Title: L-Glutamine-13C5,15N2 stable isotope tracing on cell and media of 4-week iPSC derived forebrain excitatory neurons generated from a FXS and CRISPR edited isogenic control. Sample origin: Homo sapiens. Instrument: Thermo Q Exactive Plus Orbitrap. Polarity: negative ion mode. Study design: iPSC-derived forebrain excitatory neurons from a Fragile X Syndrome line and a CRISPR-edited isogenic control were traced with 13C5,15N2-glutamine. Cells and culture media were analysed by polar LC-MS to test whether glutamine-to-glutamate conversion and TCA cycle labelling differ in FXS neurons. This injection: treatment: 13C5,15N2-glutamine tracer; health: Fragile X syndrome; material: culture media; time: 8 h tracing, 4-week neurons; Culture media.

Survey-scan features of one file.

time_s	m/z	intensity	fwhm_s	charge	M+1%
954	129.030	2.0e5	19	-	-
954	273.111	2.0e5	3	-	-
954	239.105	2.0e5	20	1	7
954	201.089	2.0e5	19	-	-
954	135.038	2.0e5	22	-	-
954	124.014	2.0e5	17	-	-
954	257.116	2.0e5	6	-	-
954	224.094	2.0e5	3	1	8
954	216.052	2.0e5	22	-	-
954	188.082	1.9e5	22	-	-
954	231.089	1.9e5	6	-	-
954	235.083	1.9e5	3	-	-
954	233.068	1.9e5	3	-	-
954	282.111	1.8e5	3	-	-
954	207.052	1.8e5	19	-	-
954	143.045	1.8e5	9	-	-
954	149.082	1.8e5	20	-	-
954	231.100	1.7e5	3	-	-
954	227.105	1.7e5	3	-	-
954	229.073	1.7e5	3	-	-
954	92.013	1.7e5	17	-	-
954	72.992	1.7e5	42	-	-
954	139.014	1.7e5	22	-	-
954	258.100	1.7e5	17	-	-
954	269.116	1.6e5	16	1	11
954	158.054	1.6e5	42	-	-
954	176.065	1.6e5	22	-	-
954	245.079	1.6e5	3	-	-
954	85.039	1.6e5	12	-	-
954	192.088	1.6e5	16	-	-
954	264.101	1.6e5	4	-	-
954	121.003	1.6e5	42	-	-
954	211.062	1.6e5	16	-	-
954	223.074	1.6e5	3	-	-
954	171.030	1.6e5	17	-	-
954	271.095	1.6e5	17	-	-
954	270.100	1.5e5	3	-	-
954	181.051	1.5e5	19	-	-
954	123.066	1.5e5	22	-	-
954	294.112	1.5e5	3	-	-
954	140.034	1.5e5	23	-	-
954	248.079	1.5e5	3	-	-
954	242.068	1.5e5	3	-	-
954	281.116	1.5e5	3	-	-
954	131.060	1.5e5	19	-	-
954	195.067	1.5e5	14	-	-
954	239.069	1.5e5	3	-	-
954	254.105	1.4e5	9	-	-
954	160.070	1.4e5	22	-	-
954	265.085	1.4e5	4	1	11
954	129.045	1.4e5	12	-	-
954	260.079	1.4e5	4	-	-
954	222.078	1.4e5	3	-	-
954	197.046	1.4e5	16	-	-
954	285.111	1.4e5	3	-	-
954	139.061	1.3e5	10	-	-
954	226.084	1.3e5	4	-	-
954	107.060	1.3e5	22	-	-
954	108.027	1.3e5	7	-	-
954	268.096	1.3e5	7	-	-
954	121.059	1.3e5	19	-	-
954	99.055	1.3e5	14	-	-
954	252.100	1.2e5	6	-	-
954	156.031	1.2e5	6	-	-
954	257.080	1.2e5	9	-	-
954	251.105	1.2e5	14	-	-
954	246.063	1.2e5	4	-	-
954	93.027	1.2e5	16	-	-
954	196.072	1.2e5	14	-	-
954	190.081	1.1e5	57	-	-
954	247.084	1.1e5	4	-	-
954	162.041	1.1e5	7	-	-
954	214.109	1.1e5	10	-	-
954	245.105	1.1e5	4	-	-
954	283.095	1.1e5	9	-	-
954	226.110	1.1e5	9	-	-
954	260.116	1.1e5	17	-	-
954	247.095	1.1e5	3	-	-
954	287.127	1.1e5	4	-	-
954	296.127	1.1e5	4	-	-
954	238.074	1.0e5	16	1	18
954	274.095	1.0e5	4	-	-
954	195.052	1.0e5	29	-	-
954	262.095	1.0e5	7	-	-
954	238.085	1.0e5	14	-	-
954	243.064	1.0e5	4	-	-
954	256.121	9.9e4	3	-	-
954	252.089	9.8e4	7	1	21
954	278.116	9.8e4	3	-	-
954	223.083	9.8e4	6	-	-
957	117.020	4.0e5	4	-	-
958	93.000	1.0e5	57	-	-
964	103.039	1.1e5	32	-	-
964	239.140	1.0e5	29	-	-
968	173.046	7.7e5	9	-	-
968	146.035	7.6e5	9	-	-
968	116.024	7.2e5	9	-	-
968	178.061	5.5e5	9	-	-
968	198.078	5.2e5	9	-	-
968	214.073	5.2e5	9	-	-
968	120.019	4.6e5	9	-	-
968	117.019	4.5e5	6	-	-
968	158.046	4.3e5	9	-	-
968	228.089	4.0e5	3	-	-
968	138.030	4.0e5	10	-	-
968	147.030	3.9e5	9	-	-
968	176.046	3.9e5	9	-	-
968	193.072	3.9e5	10	-	-
968	200.057	3.6e5	9	-	-
968	118.004	3.6e5	6	-	-
968	135.030	3.5e5	9	-	-
968	135.019	3.2e5	9	-	-
968	94.003	3.2e5	10	-	-
968	132.019	3.1e5	9	-	-
968	204.089	3.1e5	10	-	-
968	156.056	3.1e5	9	-	-
968	159.030	2.9e5	9	-	-
968	183.067	2.9e5	9	-	-
968	225.089	2.9e5	3	-	-
968	203.057	2.9e5	9	-	-
968	169.051	2.8e5	9	-	-
968	185.046	2.8e5	9	-	-
968	160.062	2.7e5	9	-	-
968	162.078	2.7e5	9	-	-
968	137.046	2.7e5	10	-	-
968	191.093	2.6e5	9	-	-
968	177.041	2.5e5	9	-	-
968	151.062	2.5e5	10	-	-
968	134.046	2.5e5	38	-	-
968	143.035	2.5e5	9	-	-
968	217.073	2.4e5	9	-	-
968	115.029	2.4e5	9	-	-
968	241.084	2.4e5	3	-	-
968	255.100	2.3e5	3	-	-
968	243.100	2.3e5	3	-	-
968	232.084	2.2e5	9	-	-
968	176.057	2.2e5	9	-	-
968	226.073	2.2e5	7	-	-
968	199.073	2.2e5	9	-	-
968	229.084	2.1e5	7	-	-
968	230.105	2.1e5	7	-	-
968	189.041	2.0e5	9	-	-
968	149.054	2.0e5	9	-	-
968	104.024	1.9e5	10	-	-
968	244.084	1.9e5	3	-	-
968	215.093	1.9e5	9	-	-
968	227.069	1.7e5	3	-	-
968	170.046	1.7e5	9	-	-
968	186.067	1.7e5	7	-	-
968	148.062	1.7e5	9	-	-
968	240.089	1.7e5	7	-	-
968	237.089	1.7e5	4	-	-
968	230.068	1.6e5	6	-	-
968	146.046	1.6e5	7	-	-
968	182.047	1.6e5	9	-	-
968	74.992	1.5e5	16	-	-
968	215.057	1.5e5	7	-	-
968	220.084	1.5e5	3	-	-
968	269.116	1.5e5	3	-	-
968	242.105	1.4e5	9	-	-
968	258.100	1.4e5	3	-	-
968	97.003	1.4e5	10	-	-
968	178.073	1.4e5	9	-	-
968	176.065	1.4e5	7	-	-
968	259.095	1.4e5	3	-	-
968	167.045	1.4e5	7	-	-
968	239.105	1.4e5	3	-	-
968	144.019	1.4e5	9	-	-
968	271.095	1.3e5	3	-	-
968	174.041	1.3e5	9	-	-
968	267.100	1.3e5	3	-	-
968	206.068	1.3e5	9	-	-
968	84.019	1.3e5	10	-	-
968	253.084	1.3e5	7	-	-
968	174.030	1.3e5	6	-	-
968	246.100	1.3e5	10	-	-
968	201.089	1.3e5	9	-	-
968	188.082	1.3e5	9	-	-
968	186.041	1.2e5	9	-	-
968	223.074	1.2e5	3	-	-
968	181.051	1.2e5	7	-	-
968	115.014	1.2e5	10	-	-
968	164.057	1.2e5	9	-	-
968	268.096	1.2e5	3	-	-
968	238.073	1.1e5	4	-	-
968	221.068	1.1e5	3	-	-
968	202.062	1.1e5	6	-	-
968	231.089	1.1e5	6	-	-
968	124.014	1.1e5	6	-	-
968	215.068	1.1e5	10	-	-
968	204.077	1.0e5	7	-	-
968	172.070	1.0e5	9	-	-
968	251.105	1.0e5	3	-	-
968	256.084	1.0e5	3	-	-
968	282.111	1.0e5	3	-	-
968	231.100	1.0e5	3	-	-
968	160.070	1.0e5	9	-	-
968	227.105	1.0e5	4	-	-
968	224.094	1.0e5	8	-	-
968	222.078	1.0e5	3	-	-
968	72.992	9.9e4	10	-	-
968	242.068	9.9e4	8	-	-
968	229.073	9.8e4	4	-	-
968	109.003	9.8e4	7	-	-
968	285.111	9.7e4	8	-	-
971	117.020	2.1e5	6	-	-
971	244.906	1.2e5	22	-	-
973	76.987	9.9e4	10	-	-
974	195.905	1.6e5	20	-	-
976	220.101	7.9e5	229	-	-
976	272.884	9.9e4	17	-	-
989	232.084	3.9e5	4	-	-
